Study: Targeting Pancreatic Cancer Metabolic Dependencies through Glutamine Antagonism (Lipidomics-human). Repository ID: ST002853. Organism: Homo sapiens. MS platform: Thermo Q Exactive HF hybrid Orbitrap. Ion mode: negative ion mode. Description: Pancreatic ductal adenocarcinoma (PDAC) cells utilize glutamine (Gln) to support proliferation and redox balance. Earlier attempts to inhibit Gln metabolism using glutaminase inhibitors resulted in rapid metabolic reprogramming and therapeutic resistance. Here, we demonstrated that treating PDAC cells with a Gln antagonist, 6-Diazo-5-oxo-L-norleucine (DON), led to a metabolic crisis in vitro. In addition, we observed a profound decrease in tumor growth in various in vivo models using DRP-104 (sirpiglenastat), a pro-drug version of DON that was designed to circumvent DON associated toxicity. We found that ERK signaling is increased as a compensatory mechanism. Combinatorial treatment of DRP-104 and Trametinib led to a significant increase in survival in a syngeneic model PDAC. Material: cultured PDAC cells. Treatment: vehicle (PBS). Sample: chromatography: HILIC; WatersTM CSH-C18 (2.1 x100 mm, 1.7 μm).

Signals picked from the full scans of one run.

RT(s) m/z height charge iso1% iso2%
153 779.5602 1.3e5 - - -
153 364.3576 1.3e5 - - -
155 325.0752 6.6e5 1 30 -
155 277.2163 5.0e5 1 20 -
155 295.1362 4.2e5 - - -
155 121.5318 3.9e5 - - -
155 297.2430 3.7e5 - - -
155 339.0835 2.6e5 1 27 -
155 77.7548 2.5e5 - - -
155 277.1434 2.2e5 1 18 -
155 77.7888 2.2e5 - - -
155 77.7777 2.2e5 - - -
155 77.7433 2.1e5 - - -
155 121.5536 2.0e5 - - -
155 121.4653 2.0e5 - - -
155 764.5028 1.8e5 1 46 -
155 281.1209 1.7e5 - - -
155 165.9779 1.3e5 - - -
155 159.0661 1.2e5 - - -
157 255.2323 5.1e7 1 18 1
157 279.2323 7.1e6 1 13 -
157 311.2663 8.3e5 1 19 -
157 325.2884 7.4e5 1 19 -
157 339.3105 3.5e5 - - -
157 283.3490 3.2e5 1 15 -
157 121.4887 3.0e5 - - -
157 77.7560 2.8e5 - - -
157 305.1751 2.8e5 - - -
157 121.5343 2.5e5 - - -
157 241.2161 2.2e5 1 25 -
157 121.5110 2.2e5 - - -
157 77.7782 2.2e5 - - -
157 716.5198 2.1e5 - - -
157 790.5194 2.1e5 1 36 -
157 77.7436 1.8e5 - - -
157 296.2301 1.6e5 - - -
157 77.7792 1.3e5 - - -
157 281.3319 1.3e5 - - -
158 106.0397 1.2e7 1 2 1
158 326.3055 3.9e6 1 13 1
158 253.2166 2.2e6 1 11 -
158 132.0553 6.6e5 - - -
158 131.0347 4.7e5 - - -
158 121.0505 4.6e5 - - -
158 145.0505 4.4e5 - - -
158 311.0663 4.3e5 - - -
158 255.1606 3.6e5 - - -
158 121.4880 3.4e5 - - -
158 130.0396 2.7e5 - - -
158 120.0552 2.4e5 - - -
158 186.0774 2.3e5 - - -
158 171.0663 2.1e5 - - -
158 118.0395 2.0e5 - - -
158 778.5570 2.0e5 - - -
158 249.1520 1.9e5 - - -
158 157.0505 1.9e5 - - -
158 163.0613 1.7e5 - - -
158 213.0884 1.5e5 - - -
158 121.4666 1.5e5 - - -
158 150.0657 1.4e5 - - -
158 147.0661 1.4e5 - - -
158 105.0442 1.4e5 - - -
158 144.0550 1.2e5 - - -
158 148.0500 1.2e5 - - -
158 447.1323 1.2e5 - - -
158 225.0882 1.2e5 - - -
160 227.2008 3.1e6 1 9 -
160 374.2434 4.8e5 1 33 -
160 248.0792 2.0e5 2 25 -
160 121.5325 1.3e5 - - -
160 752.5408 1.3e5 - - -
162 298.2745 6.2e6 1 13 1
162 299.2010 5.6e6 1 14 1
162 293.1752 3.8e6 1 10 -
162 257.1748 1.7e6 1 9 -
162 295.2269 7.4e5 - - -
162 236.1045 3.7e5 1 12 -
162 221.1537 2.5e5 - - -
162 270.2429 2.4e5 1 25 -
162 315.2893 2.0e5 1 26 -
164 199.1694 7.3e5 1 12 -
164 265.1072 2.0e5 1 16 25
164 385.1644 1.4e5 - - -
166 303.2322 2.3e6 1 15 -
166 219.1746 1.1e6 1 13 -
166 597.3024 1.4e5 1 32 -
167 171.1379 4.5e5 1 7 -
169 298.1440 1.8e5 - - -
171 131.0349 2.2e5 - - -
171 171.0665 1.4e5 - - -
172 149.0960 2.2e6 1 5 -
172 157.1222 8.4e5 - - -
174 165.0398 6.5e5 - - -
176 163.0753 3.5e6 1 5 1
176 148.0517 2.1e6 1 3 -
176 478.2921 3.0e5 1 22 -
177 223.1806 1.6e5 1 12 -
177 92.0240 1.6e5 - - -
178 305.1179 1.4e6 1 13 -
178 132.0553 4.5e5 - - -
178 109.0393 3.9e5 - - -
178 145.0506 2.8e5 - - -
178 436.2818 2.1e5 1 19 -
178 143.1064 1.9e5 - - -
178 82.0398 1.6e5 - - -
178 167.1068 1.4e5 - - -
178 452.2766 1.2e5 1 24 -
180 211.1443 1.2e5 - - -
182 133.0646 5.0e5 1 3 -
183 165.0912 2.0e5 - - -
184 242.1753 1.8e5 1 9 -
188 199.0247 3.1e5 1 15 -
190 164.9770 4.6e6 1 2 2
190 194.9878 1.1e6 1 3 1
190 78.9578 1.7e5 - - -
191 199.0756 1.9e7 1 14 -
191 93.0333 3.5e6 1 5 -
191 227.0706 9.0e5 1 6 -
194 207.0111 3.1e5 1 7 -
195 237.1234 3.7e5 1 11 -
197 129.0544 2.8e6 1 2 -
197 112.9624 1.4e6 1 2 -
197 202.1075 1.1e6 1 5 -
197 236.0918 1.0e6 - - -
197 69.0046 3.8e5 - - -
198 68.9840 4.6e5 - - -
201 112.9842 6.5e7 1 2 -
201 68.9945 1.7e7 1 1 -
201 213.9629 1.3e6 1 5 6
201 146.0235 1.3e6 1 3 -
204 113.0058 1.2e6 1 2 -
205 69.0049 4.3e5 - - -
206 112.9632 6.0e5 - - -
207 202.0282 5.2e5 1 3 -
211 134.0056 3.0e5 1 6 -
213 121.0282 3.1e6 1 4 -
213 123.9007 1.5e5 - - -
214 150.0007 7.0e6 1 5 2
218 148.9998 5.9e5 - - -
219 165.9391 1.3e5 - - -
223 165.9780 9.6e6 1 7 9
224 74.9896 2.6e5 - - -
226 165.9390 1.7e5 1 7 9
227 172.9904 4.5e5 1 2 -
227 123.9007 1.6e5 - - -
228 166.0162 1.2e5 - - -
242 353.0480 2.0e5 - - -
242 152.0375 1.7e5 - - -
245 190.0535 1.5e5 - - -
280 91.0288 2.8e5 1 2 -
280 82.0399 1.8e5 - - -
280 133.0507 1.6e5 1 3 -
280 163.0616 1.6e5 1 3 -
281 106.0398 4.4e6 1 5 1
281 107.0351 2.1e6 1 2 24
281 132.0555 4.9e5 1 2 1
281 145.0508 3.9e5 1 2 1
281 83.0239 3.3e5 - - -
281 121.0506 2.6e5 - - -
281 131.0351 2.4e5 - - -
281 92.0241 1.9e5 - - -
281 120.0554 1.3e5 1 4 -
292 131.0351 2.4e5 - - -
310 80.9640 1.9e5 - - -
311 133.9905 1.3e6 1 1 2
312 168.0656 3.8e5 1 3 -
319 131.0350 1.5e5 - - -
325 165.9781 2.9e5 1 4 5
327 165.9791 2.0e5 1 7 7
329 145.0506 1.4e5 - - -
330 166.0169 1.8e7 1 4 4
336 165.9794 1.6e5 - - -
342 192.0327 1.4e5 - - -
350 134.0738 1.3e5 1 5 -
353 134.0460 6.3e6 1 5 -
355 132.0112 1.8e5 - - -
363 110.9745 4.5e5 - - -
364 218.1027 2.2e6 1 7 -
368 124.0061 2.5e6 1 1 2
381 130.0497 3.3e5 1 2 -
381 88.0391 1.4e5 - - -
386 166.0532 8.5e5 - - -
386 82.9529 3.5e5 - - -
387 181.0497 3.6e6 1 9 -
387 190.0712 1.0e6 1 3 -
387 146.0447 2.5e5 1 2 -
387 156.9421 1.5e5 - - -
395 105.9346 1.7e5 - - -
399 107.0351 8.1e5 1 1 19
399 132.0554 1.5e5 - - -
403 111.0187 1.9e6 1 2 -
404 243.0617 7.6e5 1 5 -
404 306.0574 6.1e5 1 4 -
404 279.0380 1.3e5 1 8 25
406 164.0345 4.1e5 1 3 -
409 408.1400 1.9e5 1 15 -
409 118.9169 1.7e5 - - -
410 160.0604 9.5e5 1 2 -
410 147.0439 3.4e5 - - -
414 164.0706 1.0e7 1 10 -
414 174.0978 3.3e6 - - -
414 89.0076 1.8e5 - - -
414 173.0945 1.4e5 - - -
416 164.1084 1.7e5 - - -
419 89.0383 5.4e5 1 4 -
421 89.0232 2.4e7 1 4 -
421 187.0409 5.4e5 1 3 -
421 270.9744 1.7e5 - - -
424 89.0085 3.3e5 1 6 7
425 89.0077 4.2e5 1 5 -
425 146.0446 3.6e5 1 3 -
426 89.0382 4.7e5 - - -
428 172.9569 1.2e6 - - -
428 194.9050 5.4e5 - - -
428 154.9462 4.6e5 - - -
430 116.9272 7.6e5 - - -
433 156.9420 1.4e5 - - -
444 146.9647 3.1e6 - - -
444 222.8731 2.1e5 - - -
444 249.8921 2.1e5 - - -
444 224.8700 1.6e5 1 7 38
446 209.9482 3.0e6 1 8 11
446 225.9256 3.0e5 - - -
446 128.0075 1.8e5 - - -
446 130.1125 1.5e5 1 5 -
446 130.0588 1.4e5 1 6 57
447 106.0397 1.9e6 1 2 1
447 107.0350 8.5e5 1 1 10
448 131.0893 4.1e5 1 3 -
448 125.0455 1.6e5 - - -
449 320.0841 8.4e5 1 6 1
449 257.0883 3.9e5 - - -
451 128.0601 3.6e5 1 6 38
453 128.0340 1.9e7 1 5 -
453 134.0478 4.8e5 - - -
456 128.0077 3.8e5 1 6 -
456 213.0120 3.5e5 1 3 -
456 150.0160 2.7e5 1 4 -
457 128.0603 3.6e5 1 4 -
460 267.0730 1.5e6 1 6 -
462 135.0299 3.1e5 - - -
462 118.9169 1.3e5 - - -
467 130.0597 1.4e5 - - -
473 130.0861 9.1e6 1 6 -
473 137.1032 2.4e6 - - -
474 192.0327 3.0e5 1 3 3
476 126.9037 5.3e5 - - -
476 130.0598 1.5e5 - - -
479 146.0447 6.6e6 1 4 -
479 116.0340 4.7e5 1 2 -
479 74.0235 3.0e5 - - -
481 107.0349 2.2e5 - - -
482 98.0234 1.9e5 - - -
488 154.0564 1.3e6 - - -
488 148.0426 1.2e6 1 1 1
490 203.0818 1.8e6 1 7 -
496 107.0349 1.5e5 - - -
497 172.9569 1.1e6 - - -
498 232.9237 1.2e5 - - -
500 154.9462 5.3e5 - - -
502 118.9169 3.5e5 - - -
508 107.0350 1.5e5 - - -
509 151.0250 5.4e5 1 1 -
515 117.9273 3.5e5 - - -
515 74.9925 2.2e5 1 7 -
516 195.9050 4.0e5 - - -
522 272.8825 2.1e5 - - -
524 107.0350 1.3e5 - - -
531 156.9421 2.7e5 - - -
540 116.0704 5.8e6 1 5 -
540 122.0842 1.4e6 - - -
544 282.0837 4.5e5 1 5 -
548 105.0180 1.4e6 1 1 -
548 149.0443 4.8e5 1 2 -
548 106.0397 3.5e5 - - -
554 76.9688 1.1e6 - - -
556 114.0548 6.1e6 1 5 -
556 120.0685 8.3e5 - - -
556 95.9788 1.7e5 - - -
558 99.9244 3.5e5 - - -
558 143.9143 1.2e5 - - -
562 106.0396 1.5e5 - - -
566 180.0216 1.3e5 1 8 -
568 287.0511 3.2e5 1 7 -
568 111.0186 2.2e5 - - -
568 180.1089 1.8e5 1 9 -
569 180.0656 1.0e7 1 9 -
569 202.0476 4.9e5 1 5 -
569 383.1209 1.7e5 1 15 -
569 236.0231 1.6e5 1 10 -
569 354.0304 1.3e5 1 9 5
569 217.9905 1.2e5 - - -
571 194.9049 4.0e6 - - -
571 190.0929 3.0e6 - - -
571 106.0397 1.3e5 - - -
573 135.0286 4.7e6 1 2 -
573 180.1098 1.6e5 - - -
577 118.9169 6.3e5 - - -
583 116.9272 4.9e6 - - -
583 195.9049 6.1e5 1 3 -
583 272.8824 3.1e5 - - -
583 106.0397 1.9e5 - - -
585 245.0426 2.4e6 1 3 1
585 211.0005 2.0e6 1 3 1
585 99.9244 2.3e5 - - -
585 232.9236 1.5e5 - - -
589 117.9273 5.4e5 1 6 -
589 114.9328 1.7e5 - - -
592 252.0538 1.8e5 1 6 -
592 156.9420 1.7e5 - - -
594 74.9925 3.2e5 - - -
596 106.0396 1.4e5 - - -
597 215.0317 3.3e5 - - -
598 123.9006 2.2e5 - - -
600 176.8248 1.2e6 - - -
603 171.8303 1.5e5 - - -
604 169.8330 7.2e5 - - -
604 167.8358 6.1e5 - - -
604 170.7914 3.6e5 - - -
606 172.7882 4.1e5 - - -
606 170.8720 4.0e5 - - -
606 168.7952 3.2e5 - - -
606 172.8700 3.2e5 1 9 47
606 134.8651 2.9e5 - - -
606 168.8742 2.5e5 - - -
606 134.9212 2.3e5 - - -
606 136.8614 2.2e5 - - -
607 214.7821 3.8e5 1 2 99
607 197.8070 2.3e5 - - -
607 212.7847 1.8e5 - - -
608 134.8933 1.5e7 - - -
608 136.8904 5.3e6 - - -
608 173.8300 1.7e6 - - -
608 135.8934 1.4e6 - - -
608 171.8330 1.2e6 - - -
608 132.8987 4.1e5 - - -
608 178.8220 1.4e5 - - -
608 121.4892 1.4e5 - - -
608 218.7773 1.2e5 - - -
610 170.7922 5.3e5 - - -
610 168.7962 3.5e5 - - -
610 174.7861 2.1e5 - - -
610 182.9290 1.4e5 - - -
610 121.5327 1.3e5 - - -
611 137.8904 3.6e5 - - -
611 126.9021 1.9e5 - - -
611 121.5340 1.4e5 - - -
612 144.8683 3.4e5 - - -
612 159.9041 1.2e5 - - -
614 130.8879 7.3e6 1 7 40
614 128.8908 6.3e6 1 8 -
614 208.9336 1.0e6 - - -
614 92.9266 8.7e5 - - -
614 94.9236 5.8e5 - - -
614 170.8725 5.6e5 1 4 83
614 134.8640 4.4e5 1 6 -
614 168.8749 3.5e5 - - -
614 146.8654 3.5e5 - - -
614 312.9072 3.4e5 1 19 36
614 210.9305 3.2e5 - - -
614 330.9176 2.8e5 1 14 49
614 134.9219 2.8e5 - - -
614 232.9234 2.6e5 - - -
614 194.9049 2.2e5 - - -
614 286.9108 2.2e5 - - -
614 134.8825 2.2e5 - - -
614 174.8688 2.2e5 - - -
614 230.9028 1.4e5 1 24 52
615 155.9098 1.7e6 1 3 62
615 96.9684 1.3e6 - - -
615 217.0473 4.1e5 1 4 28
615 98.9653 3.9e5 - - -
615 172.7896 3.9e5 - - -
615 258.9200 3.8e5 - - -
617 308.0975 2.6e5 1 18 -
617 112.9841 1.8e5 - - -
617 174.8699 1.7e5 - - -
617 178.8729 1.6e5 - - -
617 176.8757 1.3e5 - - -
617 121.4877 1.2e5 - - -
618 132.8665 6.2e5 - - -
618 134.8650 3.2e5 - - -
618 136.8615 1.6e5 - - -
619 170.8321 3.3e7 1 4 82
619 168.8352 2.1e7 - - -
619 174.8272 1.3e7 - - -
619 176.8247 2.9e6 - - -
619 172.7880 4.6e5 1 5 49
621 175.8272 4.1e5 - - -
621 195.8098 1.3e5 - - -
621 199.8040 1.2e5 - - -
622 98.9477 7.0e5 - - -
622 181.0706 5.4e5 1 5 -
622 134.9211 2.6e5 1 12 -
622 121.4861 1.3e5 - - -
625 167.8357 6.3e5 - - -
627 82.9529 7.6e5 - - -
627 169.8331 7.5e5 - - -
627 170.7923 3.0e5 - - -
627 172.7890 2.5e5 - - -
